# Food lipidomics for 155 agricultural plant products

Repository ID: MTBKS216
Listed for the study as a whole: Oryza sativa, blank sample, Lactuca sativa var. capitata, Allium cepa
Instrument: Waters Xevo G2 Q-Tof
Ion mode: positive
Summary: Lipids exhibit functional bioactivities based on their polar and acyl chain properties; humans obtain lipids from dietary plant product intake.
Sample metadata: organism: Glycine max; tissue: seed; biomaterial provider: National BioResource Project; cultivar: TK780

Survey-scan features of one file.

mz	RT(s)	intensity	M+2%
1022.916	586	1.4e3	-
850.780	586	7.1e2	-
931.085	590	1.4e3	-
1060.952	590	1.1e3	-
932.656	590	7.7e2	-
1048.932	590	6.7e2	-
1001.884	592	2.1e3	-
392.287	592	1.6e3	-
1061.934	592	8.5e2	-
987.888	592	8.4e2	-
933.756	592	7.6e2	-
912.759	592	7.2e2	-
1018.899	592	6.8e2	-
714.501	596	8.6e2	-
930.529	596	7.3e2	-
848.767	596	7.0e2	-
955.789	596	5.7e2	-
1086.954	598	2.2e3	-
875.788	598	1.5e3	-
877.801	598	1.1e3	-
1028.901	600	1.7e3	-
690.507	600	8.4e2	-
1030.893	600	8.1e2	-
195.125	600	7.4e2	-
939.817	600	6.8e2	-
901.796	602	2.3e3	-
903.802	602	1.3e3	-
129.105	602	9.0e2	-
986.894	604	2.1e3	-
899.793	604	1.9e3	-
188.959	604	1.4e3	-
279.161	604	1.1e3	-
169.088	604	8.7e2	-
213.111	604	6.4e2	-
183.102	604	6.1e2	-
171.133	604	5.9e2	-
419.307	607	2.2e3	-
927.782	607	1.8e3	-
928.756	607	7.6e2	-
996.884	610	1.8e3	-
